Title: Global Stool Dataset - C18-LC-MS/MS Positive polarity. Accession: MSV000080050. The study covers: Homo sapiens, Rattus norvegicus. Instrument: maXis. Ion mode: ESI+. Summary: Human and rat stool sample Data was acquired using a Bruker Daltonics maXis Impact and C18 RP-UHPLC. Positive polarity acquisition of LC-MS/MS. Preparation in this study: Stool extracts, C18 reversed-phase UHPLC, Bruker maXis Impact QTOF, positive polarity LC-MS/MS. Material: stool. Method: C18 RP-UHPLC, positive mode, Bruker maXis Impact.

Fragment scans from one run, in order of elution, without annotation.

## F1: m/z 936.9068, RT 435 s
272.1752 100
300.1679 58
255.1521 51
273.1783 28
357.2719 24
664.2628 24
188.1421 23
420.2055 23
714.2905 22
120.0797 21
219.1518 21
301.1855 20
484.3743 20
360.2246 20
492.1661 18
621.2517 18
313.1836 18
561.2341 18
396.0815 18
708.7709 18
124.0803 17
449.2781 17
650.2528 17
355.2694 17
598.7335 17
830.3807 17
217.1512 17
171.1557 17
281.1281 17
858.3994 17
475.1789 16
527.1939 16
655.2396 16
233.0928 16
581.7017 16
681.2762 16

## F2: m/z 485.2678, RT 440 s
162.1123 100
426.1877 16
163.1131 12
342.1743 6
103.0407 6
98.9839 4
357.2784 4
164.1128 4
427.1961 4
149.1333 4
324.1630 4
449.2710 3
411.2073 3
102.0429 3
238.1822 3
159.8771 3

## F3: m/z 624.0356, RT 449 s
622.0307 100
540.0070 15
558.0204 5
475.9926 5
393.9675 4
477.9895 4
455.9891 3

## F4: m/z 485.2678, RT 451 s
162.1122 100
426.1932 15
163.1169 11
324.1637 8
103.0397 4
427.1992 3
102.0911 3
241.1220 3

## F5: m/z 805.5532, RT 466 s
415.2825 100
416.2824 37
413.2608 29
129.0969 18
446.8509 17
414.2665 17
485.2093 17
193.1104 15
279.2311 15
371.1175 15
105.0768 15
312.6837 15
554.3768 15
410.4985 15
398.2507 14
413.1516 14
201.1758 14
342.1840 14
643.6194 14
520.2394 13
245.1372 13
357.3136 13
395.2228 13
486.1117 13
785.5722 13
266.1208 13
203.0975 13
248.0432 13
284.1470 13
157.0944 12
162.0380 12
227.1372 12
286.1313 12
573.3079 12
120.0786 12
260.1654 12

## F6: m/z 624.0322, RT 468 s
622.0297 100
540.0049 15
558.0176 6
477.9892 5
393.9709 5
475.9914 4

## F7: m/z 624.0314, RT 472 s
622.0278 100
540.0054 14
477.9910 6
558.0139 4
413.9729 4
393.9714 4
331.9510 4
624.0322 3

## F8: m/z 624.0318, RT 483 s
622.0297 100
540.0050 14
558.0192 9
477.9877 6
393.9705 4
475.9904 4
541.0021 3

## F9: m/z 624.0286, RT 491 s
622.0283 100
540.0047 16
477.9866 7
393.9674 6
558.0138 5
415.9702 5
475.9889 4
624.0313 4
331.9600 4

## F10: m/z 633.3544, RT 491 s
633.3531 100
131.0869 21
171.1194 21
135.1158 18
144.1000 18
183.1195 17
164.0353 17
472.3330 16
372.1982 15
143.0835 14
412.2341 14
457.1326 13
186.1418 13
524.2729 13
107.0846 13
184.0638 13
105.0708 13
414.2081 13
391.8199 12
145.1057 12
158.9658 12
112.0788 12
119.0914 12
177.0925 12
203.1102 12
134.1264 11
209.0813 11
282.9254 11
228.1960 11
398.2319 11
428.1304 11
84.0627 11
122.0266 11
411.2581 11
588.5380 11
622.2519 11

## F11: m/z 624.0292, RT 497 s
622.0289 100
540.0042 12
477.9876 5
415.9789 5
558.0195 5
393.9688 4
455.9917 3
624.0352 3
475.9952 3

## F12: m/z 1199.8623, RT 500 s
415.2812 100
416.2839 27
433.2903 14
807.5728 13
808.5752 10
434.2930 4
417.2871 3

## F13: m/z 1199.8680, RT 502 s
415.2813 100
416.2851 26
433.2898 14
807.5722 13
808.5764 7
434.2935 6
417.2865 6

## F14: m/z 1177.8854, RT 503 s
357.2774 100
358.2811 26
785.5870 17
375.2884 16
339.2672 8
359.2820 8
376.2914 7
786.6043 5
767.5786 3
394.2991 3

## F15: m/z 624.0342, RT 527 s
622.0283 100
540.0022 13
558.0159 7
477.9870 5
393.9712 5
455.9885 4
624.0307 4
475.9925 3
331.9544 3

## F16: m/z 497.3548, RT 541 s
184.0733 100
313.2719 32
497.3585 26
185.0763 17
326.2635 16
125.0019 11
155.0101 8
173.0272 8
98.9839 6
107.0823 6
245.1892 6
135.1169 6
495.3092 5
219.1730 5
450.7509 5
145.0656 5
421.3539 5
143.1050 4
85.9689 4
256.9344 4
332.9892 4
164.1514 4
259.1536 4
177.0885 4
313.1434 4
378.0736 4
177.1268 4
381.3015 4
251.2597 4
311.2692 4
373.2291 4
163.0367 4
260.0632 4
439.3785 4
214.1851 4
385.3161 4

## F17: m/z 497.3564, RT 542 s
184.0723 100
313.2685 34
497.3587 25
314.2771 17
124.9983 16
437.2074 16
173.0168 14
155.0100 12
189.1645 12
185.0750 9
107.0874 9
326.2712 7
325.2185 7
337.2138 7
120.0788 6
162.1194 6
163.1469 6
161.9700 6
166.1018 6
147.1133 6
217.1629 6
455.6767 6
136.9405 6
172.1322 6
190.1669 6
381.1449 6
143.0837 6
263.1951 5
287.2149 5
290.9290 5
315.2165 5
107.9655 5
167.9831 5
225.0991 5
316.1807 5
325.1396 5

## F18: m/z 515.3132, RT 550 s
459.2471 100
104.1071 34
313.2719 17
146.9801 16
184.0735 11
513.3508 10
314.2719 10
140.0668 9
311.1852 9
478.3264 8
460.2547 8
228.9744 8
147.0167 7
495.9209 7
151.0838 7
216.0510 7
228.0309 7
445.2516 7
473.7235 7
93.0708 7
358.9651 7
154.9394 7
497.3299 7
316.0284 7
485.7439 7
171.1971 7
279.1965 7
323.2245 7
435.7233 7
144.0624 6
163.0112 6
278.9375 6
350.1732 6
147.9904 6
427.7563 6
189.0003 6

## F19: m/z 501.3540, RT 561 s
501.3517 100
445.2674 79
146.9797 18
407.1909 14
104.1031 12
499.3629 12
446.2699 11
184.0691 10
459.2444 10
339.2796 10
201.0838 9
453.2395 9
122.1436 9
302.2625 9
105.0708 9
313.1373 9
203.0211 9
326.2871 8
329.1839 8
324.0826 8
487.1818 8
155.1099 8
202.0197 8
345.2029 8
444.2664 8
312.1989 8
355.1490 8
290.2272 8
111.0438 7
187.0759 7
329.2079 7
383.2350 7
408.1942 7
217.9454 7
281.1728 7
471.7915 7

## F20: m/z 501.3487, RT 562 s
501.3539 100
445.2701 87
104.1079 28
146.9794 24
499.3673 16
457.2048 15
499.3864 14
446.2662 13
441.2466 13
459.0853 12
459.2289 12
469.2131 12
427.3533 12
346.1045 11
280.7896 11
305.9298 11
334.2413 11
164.9966 11
193.1199 11
194.0024 11
415.3253 11
151.1232 10
195.0072 10
206.1199 10
475.3991 10
135.1273 10
166.0708 10
468.9978 10
139.9668 10
221.0907 10
273.7329 10
327.1781 10
141.0884 10
184.0759 10
137.0939 10
313.2636 10

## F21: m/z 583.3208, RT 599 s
301.1409 100
302.1434 65
155.0117 58
303.1477 22
341.3101 17
163.1484 15
279.1270 15
307.2227 15
140.0673 15
254.1414 14
486.8049 13
181.0972 12
185.0183 12
413.2423 12
414.2410 12
198.0252 12
358.1638 12
98.9848 12
168.0492 11
184.0717 11
280.2273 11
526.2584 11
153.0966 11
328.9499 11
400.2062 11
406.2092 11
111.1109 10
178.9476 10
225.1736 10
230.9553 10
247.9528 10
423.3487 10
450.9409 10
302.1903 10
271.1318 10
337.2210 10

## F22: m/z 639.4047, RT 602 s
639.4080 100
299.1299 14
159.1215 13
145.0999 12
185.1455 12
237.1159 12
553.3535 12
135.0768 12
355.1496 12
158.9761 12
285.0664 12
310.6841 12
140.0685 11
431.1100 11
305.0792 11
575.6818 11
109.1004 11
318.3122 11
326.2733 11
288.1759 11
343.2257 11
151.1053 10
199.0925 10
241.0870 10
373.1928 10
136.0442 10
150.0037 10
329.0294 10
515.1973 10
122.0999 10
329.7979 10
536.2018 10
154.9345 10
329.1701 10
419.1557 10
460.7573 10

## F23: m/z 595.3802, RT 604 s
319.2248 100
595.3795 87
301.1416 31
320.2271 22
140.0695 22
302.1523 20
331.0370 17
124.1156 15
179.0034 15
439.2077 13
217.1951 13
248.1970 12
209.1189 12
172.1243 12
499.3179 12
270.0331 12
293.0143 12
104.0992 11
132.0993 11
184.9480 11
531.2235 11
535.3088 11
175.1049 11
373.2693 11
323.2319 11
383.1420 11
557.1892 11
200.1036 11
205.9975 11
144.0816 11
395.0613 11
184.0003 11
148.0018 10
198.1651 10
228.9806 10
414.4594 10

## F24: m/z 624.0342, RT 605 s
622.0289 100
540.0061 14
477.9889 11
624.0338 6
413.9740 5
558.0179 5
475.9945 4
455.9826 3
393.9716 3

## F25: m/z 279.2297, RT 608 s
149.0225 100
150.0272 14
121.0295 11
136.9271 6
184.0777 6
266.1666 5
171.0386 4
233.1167 4
186.1284 4
137.1360 4
174.1225 4
109.1065 4
231.2119 4
105.1340 4
187.0706 4
165.0913 3
218.1012 3
148.9610 3
119.0876 3
219.1088 3
182.1017 3
228.1272 3
264.1146 3

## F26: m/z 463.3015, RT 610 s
463.2989 100
183.0356 18
127.0181 14
337.2725 14
294.3136 12
155.0088 12
357.2423 10
461.2260 9
261.0512 9
124.1177 9
189.1287 9
346.1934 8
145.1021 8
165.0860 8
174.1250 8
201.1239 8
219.1326 8
345.2288 8
401.1535 8
415.1270 8
98.9843 8
181.0909 8
246.9239 8
292.3043 8
332.7024 8
374.7297 8
135.1182 8
162.1368 8
167.0713 8
183.0684 8
323.1137 8
263.1880 8
118.9920 7
327.2393 7
458.1533 7
95.0827 7

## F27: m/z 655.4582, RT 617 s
355.1926 100
337.1822 81
356.1956 22
338.1863 17
335.1733 13
353.1919 9
655.4507 6
373.2020 6
336.1789 6
354.1906 5
357.1935 5
339.1852 5
271.0824 4
185.0121 4
299.1153 4

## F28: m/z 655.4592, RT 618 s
355.1913 100
337.1823 91
356.1940 28
338.1843 27
357.2041 14
335.1764 13
353.1913 11
339.1803 11
373.2015 8
336.1830 7
655.4601 6
371.1934 6
354.1929 5
255.0878 4
189.0050 4
199.0252 3
271.0846 3
637.4575 3
333.1551 3

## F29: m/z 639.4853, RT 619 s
357.2308 100
339.2187 91
375.2404 40
321.2071 34
340.2241 24
639.4830 24
358.2325 22
376.2529 19
359.2309 14
343.2130 13
323.2643 12
341.2200 12
337.1861 9
327.2217 7
355.2152 7
322.2197 7
321.2639 7
377.2504 7
346.2761 6
140.0775 6
207.0287 6
375.3210 6
202.0567 5
283.2401 5
361.2211 5
180.8111 5
323.0997 5
307.1831 5
407.2355 5
625.6837 5
287.9699 5
173.0226 5
232.0075 5
359.1927 5
486.8315 5
562.2917 5

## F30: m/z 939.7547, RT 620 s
639.4858 100
357.2303 57
640.4907 48
339.2198 26
375.2402 20
641.4902 10
358.2335 10
340.2210 4
376.2462 4
642.4951 4
343.2242 4
637.4747 3

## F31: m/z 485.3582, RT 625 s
485.3613 100
98.9838 17
445.2743 15
357.2195 15
280.1271 11
257.0680 11
188.1568 11
216.1853 11
339.2056 10
111.1213 10
387.3160 10
101.9022 10
121.0958 10
93.0727 10
158.0374 10
217.1946 10
483.3984 10
155.0134 10
221.1901 10
321.2754 10
150.1446 9
162.1129 9
225.0212 9
299.2187 9
167.9820 9
205.1508 9
437.1891 9
292.1979 9
383.3439 9
435.0098 9
159.1172 9
255.1276 8
271.2387 8
277.2601 8
365.2211 8
194.1615 8

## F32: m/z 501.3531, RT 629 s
501.3522 100
246.1966 5
175.1310 5
159.1187 5
99.0788 5
415.1797 5
438.3080 5
253.1882 5
352.3861 5
149.1356 4
275.2547 4
461.0851 4
109.1002 4
262.1507 4
321.9713 4
379.1678 4
493.6571 4
155.0728 4
310.2527 4
341.2222 4
378.1660 4
430.2512 4
151.1156 4
301.1405 4
319.2664 4
338.2106 4
338.7262 4
469.3510 4
200.0753 4
231.2207 4
288.9419 4
333.1630 4
484.3697 4
155.1198 4
353.2897 4
385.2560 4

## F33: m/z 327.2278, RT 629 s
327.2278 100
285.2740 18
196.9691 13
95.9812 11
131.0816 11
201.1815 11
242.1000 11
303.2864 11
101.9524 10
139.1051 10
150.9055 10
197.1226 10
246.0688 10
187.1140 10
245.0751 10
184.0757 10
222.0790 10
244.9444 10
251.1775 10
304.1824 10
163.1493 10
96.0864 9
136.1205 9
197.8880 9
247.1738 9
251.0452 9
89.9753 9
174.9864 9
124.0845 9
105.0687 9
224.2110 9
269.0702 9
267.1629 8
303.1825 8
214.0950 8
291.8923 8

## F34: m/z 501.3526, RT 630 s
501.3526 100
499.3286 12
218.0833 11
135.0858 10
347.0402 10
340.3451 9
213.1652 9
343.1963 9
385.2025 9
222.2390 9
239.2567 9
297.9684 8
324.1613 8
118.0291 8
201.1561 8
222.0582 8
355.2135 8
381.2102 8
193.1022 8
388.2045 8
357.2385 7
157.1141 7
180.1246 7
208.1683 7
245.0782 7
286.2350 7
307.1409 7
383.2038 7
398.1763 7
402.0729 7
204.0249 7
321.2262 7
329.3029 7
443.3349 7
223.0160 7
345.1511 7

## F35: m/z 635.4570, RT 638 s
355.2144 100
337.2055 69
373.2253 41
356.2137 25
635.4527 23
321.2440 20
335.1212 14
338.2111 14
374.2307 11
337.2545 8
336.1238 7
337.1261 7
299.2564 6
357.2235 5
336.1704 5
246.0221 5
303.2301 5
338.0646 4
322.2405 4
166.0965 4
427.3701 4
333.2865 4
261.2376 3
290.2287 3
297.0875 3
427.3413 3
149.1356 3
185.0506 3
225.0482 3
335.0743 3
339.2545 3
281.1330 3
395.1481 3
171.0021 3
233.9735 3
339.1577 3

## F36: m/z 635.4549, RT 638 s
355.2146 100
373.2240 40
337.2028 35
356.2176 23
321.2385 18
374.2251 17
635.4611 13
338.2093 12
371.1913 6
335.1205 6
357.2362 5
353.1841 4
322.2399 4
335.2195 4
158.9183 3
210.9626 3
417.2278 3
193.8018 3
357.2126 3
475.3173 3
204.0734 3
306.7442 3
144.1031 3
336.1372 3
356.2955 3
351.3200 3
552.2920 3

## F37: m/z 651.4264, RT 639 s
371.1871 100
353.1758 42
372.1894 23
321.2372 14
651.4310 14
350.2650 11
354.1818 10
373.1869 9
355.1785 9
369.1861 7
370.1899 6
351.1678 6
389.1917 6
649.4498 6
355.2164 5
271.0809 5
354.2591 4
322.2366 4
185.0032 4
189.0031 4
350.1474 4
374.1824 4
170.9943 3
350.1980 3
357.1798 3
465.2778 3
351.2673 3
391.2050 3

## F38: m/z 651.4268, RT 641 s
371.1884 100
321.2413 56
372.1875 42
353.1776 32
350.2648 32
651.4324 26
373.1908 19
327.2217 18
351.1579 16
304.2605 15
351.2590 14
322.2376 13
373.2182 13
271.0823 13
354.1850 12
389.1948 11
353.2751 11
355.2145 9
190.9511 9
346.2196 9
210.9800 8
369.1849 8
461.2947 8
98.0724 8
234.0891 8
199.0445 8
151.9648 8
249.7747 8
352.1610 8
649.4352 8
632.3140 8
372.2770 7
374.2084 7
259.1952 7
342.2330 7
355.1713 7

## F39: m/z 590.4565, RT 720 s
104.1062 100
590.4512 53
184.0727 44
105.1089 21
388.3221 13
360.1600 13
313.2057 13
213.1595 12
588.4428 11
178.0631 11
238.1390 11
319.1791 11
151.1572 11
451.3500 11
366.9212 11
105.0850 10
191.1076 10
541.6507 10
245.1498 10
419.2479 10
267.1142 10
292.2083 10
332.2566 10
349.3293 10
181.0890 10
283.0592 10
235.1759 10
252.7962 10
302.1866 10
518.2871 10
163.1203 9
311.1076 9
381.2026 9
389.3530 9
249.1842 9
369.2284 9

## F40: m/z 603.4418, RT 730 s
603.4366 100
140.0670 50
202.1581 15
328.2209 15
120.0873 15
465.2258 14
426.7864 14
601.3941 14
327.2244 14
141.0861 13
189.1667 13
194.1172 13
405.2237 13
517.3206 13
199.1342 13
174.9942 12
392.0678 12
395.1398 12
549.0402 12
282.0032 12
137.1032 12
306.9493 12
359.2437 11
545.1255 11
473.1317 11
515.2503 11
128.1088 11
267.1270 11
309.2168 11
305.2404 11
325.2179 11
155.0703 11
206.9112 11
298.2292 11
374.0296 11
427.3697 11
